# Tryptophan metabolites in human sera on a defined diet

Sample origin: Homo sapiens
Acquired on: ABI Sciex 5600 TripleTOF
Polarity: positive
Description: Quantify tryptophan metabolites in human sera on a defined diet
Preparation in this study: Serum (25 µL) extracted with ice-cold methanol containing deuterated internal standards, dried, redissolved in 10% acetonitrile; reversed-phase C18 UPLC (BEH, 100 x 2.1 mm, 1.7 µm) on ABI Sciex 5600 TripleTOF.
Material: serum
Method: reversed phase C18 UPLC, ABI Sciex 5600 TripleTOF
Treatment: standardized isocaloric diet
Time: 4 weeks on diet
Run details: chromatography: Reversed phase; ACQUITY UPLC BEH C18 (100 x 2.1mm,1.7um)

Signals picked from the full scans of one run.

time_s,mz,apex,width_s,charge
545,115.949,9.4e1,28,-
545,109.073,9.1e1,46,-
545,133.040,8.6e1,32,-
545,81.943,7.9e1,39,-
545,154.981,7.7e1,14,-
545,175.994,7.4e1,16,-
545,160.978,6.3e1,23,-
547,277.171,4.4e2,14,-
547,97.972,2.7e2,60,-
547,315.169,2.4e2,11,-
547,123.091,1.4e2,62,-
547,172.994,8.6e1,34,-
547,167.123,7.4e1,28,-
547,155.017,6.6e1,44,-
547,133.940,5.5e1,25,-
547,177.072,5.2e1,37,-
547,116.080,4.2e1,28,-
550,141.081,6.8e1,16,-
552,283.220,6.8e2,21,-
552,359.245,1.5e2,23,-
552,235.119,1.2e2,51,-
552,74.065,6.5e1,55,-
554,281.166,3.0e2,28,-
554,101.972,1.1e2,30,-
554,137.071,1.1e2,18,-
554,132.015,1.0e2,46,-
554,155.085,8.7e1,23,-
554,138.991,7.2e1,23,-
554,137.999,4.6e1,23,-
557,233.138,1.5e2,18,-
557,252.128,8.0e1,23,-
557,370.397,7.1e1,37,-
557,83.945,5.3e1,23,-
557,105.962,4.5e1,14,-
559,117.944,7.9e2,23,-
559,273.198,6.0e2,14,-
559,128.962,4.7e2,9,-
559,195.931,4.3e2,28,-
559,255.187,4.1e2,9,-
559,352.351,3.7e2,14,-
559,100.964,3.4e2,32,-
559,143.971,3.3e2,23,-
559,265.132,3.2e2,23,-
559,371.142,3.0e2,18,-
559,141.971,2.9e2,28,-
559,300.176,2.7e2,23,-
559,274.118,2.7e2,23,-
559,177.145,2.6e2,16,-
559,371.358,2.5e2,14,-
559,325.196,2.5e2,18,-
559,140.999,2.4e2,28,-
559,163.089,2.3e2,11,-
559,179.123,2.2e2,37,-
559,241.278,2.1e2,16,-
559,94.973,2.1e2,39,-
559,98.992,2.0e2,16,-
559,123.126,1.9e2,14,-
559,170.134,1.9e2,21,-
559,121.111,1.8e2,14,-
559,144.115,1.8e2,14,-
559,234.007,1.5e2,51,-
559,351.344,1.5e2,32,-
559,265.171,1.4e2,14,-
559,159.131,1.2e2,21,-
559,139.089,8.8e1,16,-
559,115.101,8.0e1,14,-
559,132.076,7.1e1,23,-
559,166.103,6.4e1,23,-
561,297.199,2.1e2,16,-
561,158.096,6.3e1,18,-
561,110.018,6.3e1,51,-
561,59.052,4.5e1,23,-
564,183.094,8.8e1,28,-
564,67.033,7.3e1,32,-
566,292.220,6.1e2,32,1
566,315.212,5.5e2,16,-
566,241.167,4.6e2,23,-
566,87.050,2.6e2,14,-
566,195.157,2.3e2,21,-
566,235.156,2.0e2,21,-
566,183.119,1.9e2,39,-
566,313.178,1.5e2,16,-
566,312.287,1.0e2,18,-
566,125.997,8.1e1,99,-
566,158.132,7.9e1,16,-
566,101.068,4.3e1,32,-
566,52.021,4.3e1,21,-
568,61.011,1.2e2,30,-
570,270.235,2.0e2,32,-
570,252.223,8.7e1,14,-
570,291.187,8.2e1,18,-
570,86.066,5.9e1,51,-
575,369.229,2.2e2,18,-
575,149.145,9.1e1,18,-
577,208.155,9.4e1,18,-
577,395.373,7.4e1,23,-
577,215.994,6.8e1,18,-
577,115.103,4.3e1,16,-
580,111.090,7.9e2,11,-
580,207.157,4.9e2,9,-
580,155.121,4.4e2,9,-
580,139.088,3.2e2,9,-
580,137.108,1.8e2,11,-
580,257.166,1.3e2,23,-
580,163.091,9.6e1,23,-
580,351.271,8.4e1,18,-
580,123.111,4.6e1,21,-
582,172.150,2.7e2,28,-
582,220.202,1.6e2,14,-
582,331.244,1.5e2,37,-
582,195.120,1.4e2,16,-
582,97.962,1.2e2,11,-
582,171.095,9.5e1,28,-
582,172.993,9.0e1,18,-
582,116.984,7.8e1,32,-
582,107.959,7.1e1,41,-
582,140.000,6.7e1,28,-
582,311.184,5.7e1,14,-
582,129.982,5.5e1,11,-
582,104.079,4.1e1,21,-
584,197.100,4.0e2,9,-
584,263.154,2.5e2,18,-
584,241.132,1.4e2,18,-
584,309.205,1.1e2,32,-
584,337.201,1.0e2,23,-
584,258.126,8.2e1,21,-
587,237.135,2.0e2,11,-
587,213.132,2.0e2,21,-
587,179.126,1.2e2,14,-
589,191.124,1.8e2,18,-
589,339.220,9.6e1,28,-
591,253.206,1.2e2,32,-
591,225.281,6.7e1,18,-
593,373.227,3.3e2,21,1
593,389.294,2.5e2,11,-
593,239.185,2.3e2,14,-
593,207.122,1.3e2,18,-
593,297.198,1.2e2,23,-
593,247.155,8.8e1,23,-
593,90.953,6.5e1,28,-
593,223.086,6.4e1,25,-
593,100.083,6.2e1,30,-
593,82.020,5.2e1,28,-
596,197.174,6.1e2,11,-
596,179.159,2.9e2,16,-
596,269.165,2.5e2,39,-
596,99.052,9.6e1,32,-
596,195.118,9.0e1,16,-
596,135.056,5.6e1,14,-
598,331.245,7.0e2,7,-
598,157.137,6.2e2,9,-
598,135.092,5.7e2,7,-
598,79.027,1.6e2,62,-
598,84.003,1.6e2,21,-
598,209.175,1.5e2,16,-
598,53.847,9.5e1,184,-
598,310.196,8.9e1,23,-
598,351.343,8.3e1,18,-
598,200.093,6.2e1,21,-
598,197.138,5.8e1,18,-
598,59.052,5.1e1,25,-
600,223.156,7.7e2,14,-
600,186.076,7.4e2,97,-
600,172.151,6.6e2,11,-
600,279.125,6.5e2,9,-
600,171.117,5.9e2,11,-
600,335.163,5.8e2,23,-
600,156.979,5.2e2,11,-
600,139.124,5.2e2,16,-
600,239.154,5.1e2,21,-
600,315.168,4.7e2,11,-
600,121.111,4.6e2,11,-
600,107.094,4.6e2,14,-
600,205.106,4.5e2,18,-
600,108.090,3.8e2,16,-
600,127.050,3.4e2,14,-
600,84.966,3.4e2,30,-
600,124.097,3.2e2,57,-
600,190.952,3.1e2,44,-
600,149.106,3.1e2,18,-
600,341.131,2.9e2,57,-
600,309.259,2.7e2,21,-
600,142.979,2.4e2,30,-
600,353.239,2.4e2,18,-
600,420.331,2.1e2,11,-
600,413.312,2.0e2,46,-
600,90.514,1.9e2,14,-
600,310.271,1.8e2,34,-
600,109.074,1.7e2,11,-
600,104.017,1.7e2,46,-
600,170.134,1.6e2,14,-
600,85.947,1.6e2,23,-
600,250.204,1.6e2,30,-
600,129.064,1.6e2,48,-
600,137.074,1.5e2,32,-
600,171.013,1.3e2,25,-
600,265.132,1.2e2,30,-
600,234.007,1.2e2,39,-
600,233.137,1.2e2,14,-
600,220.205,1.1e2,18,-
